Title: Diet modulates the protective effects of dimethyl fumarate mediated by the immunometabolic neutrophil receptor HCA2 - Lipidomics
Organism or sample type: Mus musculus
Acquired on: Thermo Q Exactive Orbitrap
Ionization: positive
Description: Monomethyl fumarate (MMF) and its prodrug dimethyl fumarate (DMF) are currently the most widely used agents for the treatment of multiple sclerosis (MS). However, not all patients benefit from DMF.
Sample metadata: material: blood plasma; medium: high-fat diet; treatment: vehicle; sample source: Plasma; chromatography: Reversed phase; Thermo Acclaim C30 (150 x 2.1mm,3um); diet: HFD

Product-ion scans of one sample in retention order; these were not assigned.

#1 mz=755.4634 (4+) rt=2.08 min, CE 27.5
VERY STRONG: 666.9927; 954.9456; 1451.4037. STRONG: 327.2051; 407.7333.

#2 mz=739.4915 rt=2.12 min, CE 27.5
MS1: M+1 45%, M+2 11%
VERY STRONG: 739.4991. STRONG: 89.0600. MEDIUM: 91.9511; 133.0863; 162.8358; 349.2701; 353.2307; 409.2572; 449.7198; 466.4417; 508.8944; 607.1039; 724.8071. WEAK: 93.9986.

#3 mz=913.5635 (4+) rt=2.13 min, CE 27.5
VERY STRONG: 307.2642; 309.2794; 327.1990; 512.0992; 748.6403; 1003.0394; 1265.9969; 3332.7371; 3653.5227. STRONG: 277.2509.

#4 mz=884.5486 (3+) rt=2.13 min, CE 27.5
VERY STRONG: 307.2647; 309.2795; 415.2574; 508.8044; 508.8708; 543.6159; 714.8922; 820.6308; 1319.1931; 1671.8119. STRONG: 182.2983; 189.8108; 253.1547.

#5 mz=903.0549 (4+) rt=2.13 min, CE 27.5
VERY STRONG: 309.2826; 944.2767; 950.3988; 982.9222; 1128.9829. STRONG: 282.9645; 349.8911; 379.1035; 408.9746; 504.6544.

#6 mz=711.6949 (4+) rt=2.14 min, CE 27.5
VERY STRONG: 439.8979; 584.3680; 915.8210; 928.8029.

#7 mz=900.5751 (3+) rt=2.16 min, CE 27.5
VERY STRONG: 325.2747; 662.1647; 941.2711; 950.7324; 985.4332; 1082.0294. STRONG: 212.9706; 253.8673; 299.2730; 403.7241.

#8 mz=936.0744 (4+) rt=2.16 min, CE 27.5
VERY STRONG: 309.2789; 3387.7607. STRONG: 302.7985; 307.2635; 437.4854; 961.8061.

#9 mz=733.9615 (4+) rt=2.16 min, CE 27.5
VERY STRONG: 281.2495; 510.6613; 1411.3351. STRONG: 218.1821; 250.3289; 269.3947; 298.3922; 968.2632.

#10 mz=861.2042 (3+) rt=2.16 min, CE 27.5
VERY STRONG: 281.2475; 307.2654; 327.2040; 416.3224; 419.0345; 508.9272; 2173.9475. STRONG: 177.1129; 194.9555; 217.2902.

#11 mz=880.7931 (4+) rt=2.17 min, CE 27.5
VERY STRONG: 309.2795. STRONG: 255.1226; 298.9053; 307.2614; 541.0847; 790.4076; 3412.7925.

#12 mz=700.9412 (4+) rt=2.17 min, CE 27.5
VERY STRONG: 463.7805; 569.5021; 1060.3163; 2046.9078; 2308.7778. STRONG: 205.2963; 216.8737; 299.1935.

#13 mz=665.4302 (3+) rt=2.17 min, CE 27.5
VERY STRONG: 286.9909; 357.7413; 565.5727; 603.4801; 692.2679; 757.7499; 1290.3655; 1489.0521; 1880.1650. STRONG: 325.2737; 408.9832; 409.3008.

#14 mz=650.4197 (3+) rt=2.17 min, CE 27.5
VERY STRONG: 155.8208; 177.1128; 357.0436; 504.2051; 669.2098; 1881.0566. STRONG: 182.1648; 224.3855.

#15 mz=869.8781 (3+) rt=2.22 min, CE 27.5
VERY STRONG: 309.2804. STRONG: 281.2492; 283.1758; 307.2655; 619.5110.

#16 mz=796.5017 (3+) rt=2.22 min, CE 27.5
VERY STRONG: 177.1128; 309.2810. STRONG: 239.1506; 281.2495; 307.2663; 309.2469; 310.2819; 318.0241; 368.2999; 373.2048; 472.3202; 490.9590. MEDIUM: 205.4130; 265.3591.

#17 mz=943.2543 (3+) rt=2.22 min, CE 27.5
VERY STRONG: 286.4634; 307.2617; 309.2821; 327.2019; 447.0932; 510.8090; 708.8345; 763.5765; 1128.0807.

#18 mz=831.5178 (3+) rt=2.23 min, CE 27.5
VERY STRONG: 177.1126; 281.2476; 309.2797; 560.9805; 1731.9001; 2059.1116. STRONG: 173.2242; 175.9438; 239.1489; 272.3281; 282.2522; 283.2641; 402.1767; 1514.8984.

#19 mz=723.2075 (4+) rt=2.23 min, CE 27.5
VERY STRONG: 281.2490; 309.2802; 849.6180; 2439.8538; 2702.3569. STRONG: 211.2744; 615.4706; 951.3973; 1065.5089.

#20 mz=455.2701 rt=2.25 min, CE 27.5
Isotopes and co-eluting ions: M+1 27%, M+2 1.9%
VERY STRONG: 219.1751. MEDIUM: 120.0812; 237.1063; 455.2738.

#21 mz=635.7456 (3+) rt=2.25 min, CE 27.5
VERY STRONG: 172.2423; 483.9202; 749.0183; 778.3229. STRONG: 133.7566; 151.0127; 192.5987.

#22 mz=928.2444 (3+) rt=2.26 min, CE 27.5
VERY STRONG: 307.2650; 309.2791; 758.2057; 865.9150; 2034.7997. STRONG: 224.5864.

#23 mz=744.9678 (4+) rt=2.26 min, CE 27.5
VERY STRONG: 281.2481; 291.2662; 307.2638; 377.6043; 1154.4189; 1701.0925. STRONG: 242.3833.

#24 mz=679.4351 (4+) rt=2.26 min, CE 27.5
VERY STRONG: 679.4425. MEDIUM: 242.6790; 336.2583; 347.3618; 416.8847; 510.2982; 655.0976; 673.2357. WEAK: 280.9516; 315.6218.

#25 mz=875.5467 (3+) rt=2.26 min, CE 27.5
VERY STRONG: 281.2479; 309.2783. STRONG: 508.9199; 868.6699; 2569.4861. MEDIUM: 190.5835; 302.1748; 342.1245; 342.9251.

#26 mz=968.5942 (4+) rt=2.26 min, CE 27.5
VERY STRONG: 309.2783; 867.9449; 883.0538; 1172.3992; 2238.6987; 2383.1091; 3384.4375.

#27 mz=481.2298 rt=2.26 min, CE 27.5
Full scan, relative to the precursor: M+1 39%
VERY STRONG: 481.2360. STRONG: 146.9821. MEDIUM: 60.0297; 60.0794; 80.0230; 88.8946; 91.9507; 103.8531; 104.1070; 142.1306; 181.0052; 194.8060.

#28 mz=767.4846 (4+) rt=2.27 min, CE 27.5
VERY STRONG: 309.2801. STRONG: 310.2841; 485.2797; 866.7849; 1505.9801; 1833.1775; 1861.1293. MEDIUM: 239.1498; 259.6747; 324.5264; 327.2054; 333.3944; 348.1638.

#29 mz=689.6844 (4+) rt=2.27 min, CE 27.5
VERY STRONG: 382.0107; 409.6219; 773.1166; 1057.5991; 1311.6007; 1879.6639.

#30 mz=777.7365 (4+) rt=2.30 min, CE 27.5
VERY STRONG: 309.2798. STRONG: 239.1503; 284.8056; 307.2644; 353.7317; 528.2119; 929.8522; 2103.4185; 2426.6191.

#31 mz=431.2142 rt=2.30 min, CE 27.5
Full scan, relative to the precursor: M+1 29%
VERY STRONG: 431.2185. STRONG: 146.9823; 285.2432. MEDIUM: 91.9529; 110.9952.

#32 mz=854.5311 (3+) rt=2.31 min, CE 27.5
VERY STRONG: 177.1119; 307.2644. STRONG: 202.2242; 239.1503; 283.1760; 303.9241; 309.2788; 327.2027; 343.5403; 729.3257; 903.3528; 1080.3116; 1103.9242; 2213.2505.

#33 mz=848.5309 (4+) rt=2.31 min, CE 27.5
VERY STRONG: 309.2794. STRONG: 281.2480; 307.2646; 944.4433; 1310.2644; 1357.3943; 1821.7843; 2575.3521. MEDIUM: 269.8090; 283.1787; 318.8062; 322.3247; 371.2301.

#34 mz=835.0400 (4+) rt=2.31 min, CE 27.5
VERY STRONG: 307.2646; 309.2802; 468.3099. STRONG: 325.2753; 630.4730. MEDIUM: 232.8074; 302.0506; 309.3107; 325.4599; 326.2759; 331.1718; 331.5456; 353.4479; 572.1254.

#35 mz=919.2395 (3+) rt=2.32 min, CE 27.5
VERY STRONG: 281.2485. STRONG: 283.2637; 309.2801; 464.1944; 508.7617; 1177.7870; 1201.2166; 1736.6619; 2516.3235. MEDIUM: 218.8587; 283.1275; 290.8088; 374.3659.

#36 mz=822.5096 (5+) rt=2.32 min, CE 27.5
VERY STRONG: 307.2662; 309.2798. STRONG: 303.6376; 327.2040; 452.1078; 524.1566; 551.2950; 1210.7120; 1393.3207.

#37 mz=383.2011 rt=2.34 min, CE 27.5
VERY STRONG: 383.2058. MEDIUM: 54.0512; 91.9511; 280.8564; 308.2348; 314.7228; 327.1407.

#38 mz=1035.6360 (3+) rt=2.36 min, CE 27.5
VERY STRONG: 468.3127; 568.3396. STRONG: 304.7339; 426.5885; 502.2960; 518.3258; 1194.3772; 2031.3313. MEDIUM: 299.4258.

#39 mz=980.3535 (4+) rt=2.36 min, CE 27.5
VERY STRONG: 309.2802. STRONG: 713.7376; 2418.7307; 2448.5657.

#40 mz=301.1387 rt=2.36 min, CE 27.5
VERY STRONG: 62.9096; 91.9528; 243.1137.

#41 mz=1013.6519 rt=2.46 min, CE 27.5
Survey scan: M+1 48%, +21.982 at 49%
VERY STRONG: 184.0740. MEDIUM: 104.1074; 494.3256. WEAK: 86.0967; 476.3148; 520.3411.

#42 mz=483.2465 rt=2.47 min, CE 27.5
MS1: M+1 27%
VERY STRONG: 184.0739. STRONG: 146.9821. MEDIUM: 185.0776; 337.2741. WEAK: 86.0967; 95.0858; 483.2478.

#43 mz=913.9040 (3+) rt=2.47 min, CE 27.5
VERY STRONG: 307.2646; 309.2794. MEDIUM: 199.0978; 221.1390; 239.1490; 243.1231; 283.1754; 308.2682; 310.2844; 327.2018; 371.2274; 375.2045; 568.3415; 2063.2424.

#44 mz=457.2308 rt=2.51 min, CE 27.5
VERY STRONG: 91.9506; 457.2363. STRONG: 146.9828; 250.9559. MEDIUM: 51.0173; 71.9263; 89.0439; 168.9203; 217.8471; 253.1598; 313.9424.

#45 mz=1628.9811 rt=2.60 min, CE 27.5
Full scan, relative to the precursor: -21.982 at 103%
VERY STRONG: 507.2500. STRONG: 483.2497; 542.3248; 566.3250. MEDIUM: 146.9818. WEAK: 223.6734; 264.4568; 303.7567; 311.6817; 515.4157; 558.3589; 1127.8435.

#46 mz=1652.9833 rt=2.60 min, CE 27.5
VERY STRONG: 507.2495. STRONG: 566.3268. MEDIUM: 483.2491; 487.6296.

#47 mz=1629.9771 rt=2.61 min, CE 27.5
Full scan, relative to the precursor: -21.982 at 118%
VERY STRONG: 507.2495. STRONG: 483.2487; 508.2544; 542.3232; 566.3231. MEDIUM: 146.9822; 484.2514; 543.3256; 567.3286. WEAK: 198.0892; 296.5990; 548.5560; 565.2684; 601.7618.

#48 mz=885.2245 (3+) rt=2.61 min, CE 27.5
VERY STRONG: 309.2796. STRONG: 307.2639. MEDIUM: 219.1229; 221.1396; 239.1495; 283.1760; 287.1490; 308.2675; 310.2839; 327.2031; 371.2293; 437.3225; 459.2751; 2435.4670.

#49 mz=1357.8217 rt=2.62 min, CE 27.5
VERY STRONG: 104.1073. STRONG: 483.2479; 507.2521. MEDIUM: 146.9819; 508.2538; 542.3210; 566.3230; 1073.1136. WEAK: 190.9543; 345.8346; 360.7143; 392.1275; 484.2487; 622.6071.

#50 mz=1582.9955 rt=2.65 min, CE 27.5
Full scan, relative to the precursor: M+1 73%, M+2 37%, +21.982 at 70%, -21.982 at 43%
VERY STRONG: 184.0739; 483.2497; 520.3413; 542.3231. STRONG: 484.2534; 543.3265; 544.3392. MEDIUM: 146.9818; 485.2563; 502.3300; 526.3350. WEAK: 337.2759; 534.3596.

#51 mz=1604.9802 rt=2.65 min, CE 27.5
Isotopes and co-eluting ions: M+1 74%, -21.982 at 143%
VERY STRONG: 483.2500; 542.3234. STRONG: 507.2498; 566.3237. MEDIUM: 146.9818. WEAK: 507.3174; 534.3563; 542.2412.

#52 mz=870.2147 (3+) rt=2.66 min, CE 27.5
VERY STRONG: 309.2794. STRONG: 307.2648. MEDIUM: 199.0975; 221.1391; 239.1502; 281.2481; 283.1755; 287.1509; 308.2661; 310.2827; 327.2021; 371.2289; 415.2552. WEAK: 195.1235.

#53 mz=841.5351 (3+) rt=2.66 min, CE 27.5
VERY STRONG: 309.2795. STRONG: 177.1127; 310.2837. MEDIUM: 221.1391; 239.1497; 283.1756; 283.2632; 284.2675; 307.2639; 327.2021; 415.2517; 631.5461; 776.5525; 778.7847.

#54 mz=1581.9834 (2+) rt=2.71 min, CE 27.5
VERY STRONG: 483.2498; 542.3235. STRONG: 543.3270. MEDIUM: 484.2532; 1061.6573; 1062.6627. WEAK: 534.3564.

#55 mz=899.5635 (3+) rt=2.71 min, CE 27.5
VERY STRONG: 309.2796. MEDIUM: 239.1499; 283.1760; 307.2645; 310.2833; 327.2025; 371.2296; 415.2574. WEAK: 221.1387; 287.1484; 308.2679; 419.2280; 463.2577; 1774.4102.

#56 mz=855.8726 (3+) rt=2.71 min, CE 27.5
VERY STRONG: 309.2795. STRONG: 177.1129. MEDIUM: 221.1388; 239.1498; 283.1759; 283.2645; 307.2643; 310.2827; 327.2031; 371.2302. WEAK: 195.1239; 287.1496; 415.2541; 459.2835.

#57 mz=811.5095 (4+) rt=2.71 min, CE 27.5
VERY STRONG: 309.2797. MEDIUM: 239.1492; 283.1760; 283.2637; 307.2643; 310.2833; 327.2032; 371.2301; 415.2564. WEAK: 243.1241; 308.2686; 331.1771; 375.2025; 419.2283.

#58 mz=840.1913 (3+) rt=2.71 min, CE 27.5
VERY STRONG: 309.2791. STRONG: 177.1129; 307.2644. MEDIUM: 175.0966; 199.0969; 239.1485; 243.1243; 283.1762; 310.2816; 327.2021; 371.2274; 375.2030; 463.2537; 1173.0498.

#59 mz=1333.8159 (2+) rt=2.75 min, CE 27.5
VERY STRONG: 483.2498; 542.3233. MEDIUM: 484.2544; 507.2485; 508.2529; 542.4000; 543.3295; 566.3225; 1493.1249. WEAK: 438.2755; 618.8790; 1967.5118.

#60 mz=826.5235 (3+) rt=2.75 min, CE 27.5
VERY STRONG: 309.2795. STRONG: 177.1126. MEDIUM: 195.1233; 221.1392; 281.2487; 283.1768; 283.2633; 287.1507; 307.2650; 310.2832; 327.2025; 371.2290; 415.2574; 463.2594.

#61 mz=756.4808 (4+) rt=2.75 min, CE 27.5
VERY STRONG: 309.2795. MEDIUM: 221.1391; 239.1492; 283.1758; 283.2639; 307.2647; 310.2828; 331.1756; 371.2296. WEAK: 419.2310; 459.2836; 781.6688; 1422.0830; 1826.9650.

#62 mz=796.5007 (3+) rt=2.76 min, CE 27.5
VERY STRONG: 309.2796. STRONG: 177.1130. MEDIUM: 175.0967; 199.0973; 221.1392; 239.1486; 243.1230; 283.1764; 283.2640; 307.2640; 309.3151; 310.2821; 327.2025; 371.2299.

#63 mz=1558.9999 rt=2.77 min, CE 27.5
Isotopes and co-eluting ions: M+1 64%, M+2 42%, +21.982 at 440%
VERY STRONG: 184.0743; 520.3425. STRONG: 483.2517. MEDIUM: 122.4496; 142.6347; 174.2784; 195.4082; 239.9137; 249.1283; 540.4774; 778.4328.

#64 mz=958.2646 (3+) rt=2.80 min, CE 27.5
VERY STRONG: 309.2797. MEDIUM: 283.1766; 307.2635; 310.2830. WEAK: 239.1497; 243.1242; 327.2023; 331.1779; 371.2300; 415.2543; 419.2325; 459.2815; 463.2566; 507.2818.

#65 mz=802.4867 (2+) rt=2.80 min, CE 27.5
VERY STRONG: 133.0864; 309.2804. STRONG: 177.1131; 283.2640. MEDIUM: 134.0898; 194.3411; 195.1232; 213.0542; 283.1774; 310.2856; 415.2638; 483.2536; 633.5671; 1183.4525.

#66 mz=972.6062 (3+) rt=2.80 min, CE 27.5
VERY STRONG: 309.2796. MEDIUM: 239.1496; 283.1774; 310.2838; 327.2018; 375.2015. WEAK: 371.2285; 415.2560; 419.2266; 459.2856; 551.3101; 2518.5400.

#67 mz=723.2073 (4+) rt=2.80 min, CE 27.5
VERY STRONG: 309.2793. MEDIUM: 239.1506; 283.1774; 283.2652; 287.1510; 310.2840; 327.2039; 1391.1801; 1487.4034. WEAK: 309.3140; 375.2034; 801.5193; 803.0982; 1526.7661.

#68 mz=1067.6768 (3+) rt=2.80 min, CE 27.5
VERY STRONG: 309.2801. STRONG: 310.2840; 521.3466; 547.3621. MEDIUM: 307.2635; 327.2050; 520.3397; 522.3498; 548.3625; 585.8301; 724.1089; 899.7068.

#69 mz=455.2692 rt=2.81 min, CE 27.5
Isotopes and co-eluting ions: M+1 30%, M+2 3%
VERY STRONG: 235.0906; 236.0984; 399.2113. STRONG: 120.0812; 203.1185. MEDIUM: 85.0525; 146.0604; 152.0533; 175.0879; 186.0921; 189.1031; 237.1059; 343.1485; 455.2746.

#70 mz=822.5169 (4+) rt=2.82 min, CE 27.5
VERY STRONG: 309.2797. MEDIUM: 283.1759; 310.2824; 327.2023; 371.2288. WEAK: 239.1497; 287.1496; 419.2281; 459.2848; 463.2556; 503.3091; 2711.3779.

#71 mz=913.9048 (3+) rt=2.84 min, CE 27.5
VERY STRONG: 309.2795. MEDIUM: 283.1758; 307.2635; 310.2823; 327.2019; 371.2282. WEAK: 199.0971; 239.1484; 287.1499; 308.2672; 331.1754; 375.2029; 419.2289; 463.2564.

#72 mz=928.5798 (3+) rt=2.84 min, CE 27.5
VERY STRONG: 309.2794. MEDIUM: 239.1495; 283.1754; 310.2827; 327.2021. WEAK: 199.0974; 287.1486; 371.2291; 375.1990; 415.2545; 459.2852; 463.2571; 507.2831.

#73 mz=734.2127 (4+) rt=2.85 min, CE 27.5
VERY STRONG: 309.2796. MEDIUM: 221.1391; 239.1499; 243.1240; 283.1758; 283.2641; 307.2626; 310.2838; 327.2017. WEAK: 265.2535; 287.1516; 371.2271; 375.2002; 419.2316.

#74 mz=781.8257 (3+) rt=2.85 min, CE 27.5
VERY STRONG: 309.2793. STRONG: 177.1123. MEDIUM: 175.0965; 195.1228; 239.1490; 243.1239; 281.2478; 283.1761; 283.2633; 307.2638; 310.2832; 327.2028; 508.4376; 2145.5110.

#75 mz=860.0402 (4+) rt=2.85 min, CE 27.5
VERY STRONG: 309.2795. MEDIUM: 239.1493; 283.1776; 310.2836; 327.2016; 371.2271; 556.9149; 586.3794; 945.9924; 1081.9453; 1177.2736; 1333.5376. WEAK: 247.7343.

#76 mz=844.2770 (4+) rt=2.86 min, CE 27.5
VERY STRONG: 309.2796. MEDIUM: 243.1245; 283.1760; 310.2838; 327.2029; 375.2025; 415.2571. WEAK: 239.1496; 353.3051; 371.2289; 409.4393; 856.9861; 2660.5635.

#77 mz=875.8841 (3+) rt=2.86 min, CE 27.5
VERY STRONG: 283.2643; 309.2791. MEDIUM: 283.1757; 305.9780; 310.2834; 653.1920; 1123.7751; 1526.1415; 2185.2522.

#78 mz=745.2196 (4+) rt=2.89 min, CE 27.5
VERY STRONG: 309.2796. MEDIUM: 283.1768; 283.2637; 310.2830; 327.2030. WEAK: 221.1391; 239.1493; 287.1483; 463.2554; 503.3054.

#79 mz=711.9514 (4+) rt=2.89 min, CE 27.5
VERY STRONG: 309.2795. STRONG: 307.2635. MEDIUM: 199.0977; 221.1398; 239.1489; 283.1766; 283.2639; 310.2838; 327.2031; 331.1787; 507.2869; 1158.3076; 1566.1622; 2222.3315.

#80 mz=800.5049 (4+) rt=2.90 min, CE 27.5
VERY STRONG: 309.2796. MEDIUM: 283.1748; 310.2829; 327.2025. WEAK: 221.1392; 239.1500; 331.1765; 371.2289; 419.2275.

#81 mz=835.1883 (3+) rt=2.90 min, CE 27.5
VERY STRONG: 309.2798. MEDIUM: 175.0963; 177.1129; 239.1488; 281.2478; 283.1759; 310.2823; 327.2029. WEAK: 195.1232; 221.1384; 243.1238; 283.2640; 287.1496; 375.2013.

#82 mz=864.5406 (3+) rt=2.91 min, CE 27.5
VERY STRONG: 309.2797. MEDIUM: 184.0737; 239.1493; 283.1759; 310.2823; 327.2032; 375.2039. WEAK: 199.0975; 221.1390; 283.2644; 371.2298; 419.2297; 463.2567; 497.3451.

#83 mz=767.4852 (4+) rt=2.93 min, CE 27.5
VERY STRONG: 309.2795. MEDIUM: 239.1481; 283.1753; 283.2642; 310.2831; 327.2034. WEAK: 221.1397; 287.1511; 331.1775; 371.2303; 375.2039; 415.2543; 463.2552.

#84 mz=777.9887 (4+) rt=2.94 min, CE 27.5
VERY STRONG: 309.2794. MEDIUM: 283.1754; 310.2822. WEAK: 221.1387; 239.1492; 283.2633; 327.2011; 371.2312; 415.2559; 463.2577; 503.3082; 1568.8824; 2685.1509; 2952.4014.

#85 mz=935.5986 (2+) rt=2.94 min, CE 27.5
VERY STRONG: 133.0864; 307.2639. STRONG: 177.1128; 283.2638; 309.2795. MEDIUM: 131.0703; 137.0598; 155.0702; 175.0968; 239.1492; 243.1220; 284.2684; 310.2840; 371.2303.

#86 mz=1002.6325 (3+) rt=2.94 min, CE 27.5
VERY STRONG: 309.2794. MEDIUM: 307.2640; 308.2665; 310.2827; 371.2272; 415.2563. WEAK: 221.1384; 239.1506; 283.1769; 327.2016; 331.1756; 419.2259; 463.2557; 2673.4026.

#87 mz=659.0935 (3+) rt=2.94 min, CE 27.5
VERY STRONG: 307.2629. STRONG: 177.1120; 309.2807. MEDIUM: 136.7521; 155.0708; 239.1493; 308.2668; 310.2829; 367.8351; 393.0260; 462.9195; 530.9070; 758.4855; 1309.0297.

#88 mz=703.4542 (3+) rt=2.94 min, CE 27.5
VERY STRONG: 307.2638; 309.2799. STRONG: 177.1126. MEDIUM: 155.0704; 195.1233; 221.1391; 239.1503; 243.1232; 283.1768; 308.2675; 310.2841; 327.2029; 415.2556; 507.2794.

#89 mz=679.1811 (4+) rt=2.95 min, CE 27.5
VERY STRONG: 309.2798. MEDIUM: 188.6885; 209.2904; 211.1715; 225.1097; 278.4671; 283.2639; 300.9385; 310.2842; 361.1367; 777.3319; 1001.5157; 1083.0480; 2104.2932.

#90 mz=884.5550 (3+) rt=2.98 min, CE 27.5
VERY STRONG: 309.2797. MEDIUM: 239.1494; 283.1755; 310.2833; 327.2021. WEAK: 221.1397; 243.1233; 371.2295; 375.2023; 419.2285.

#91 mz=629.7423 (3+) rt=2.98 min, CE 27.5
VERY STRONG: 133.0857; 307.2633; 518.3232. STRONG: 177.1127; 290.7660; 309.2787; 350.2080; 459.2486; 468.8542; 495.5235; 782.9973; 1801.2148. MEDIUM: 221.1801; 583.1765.
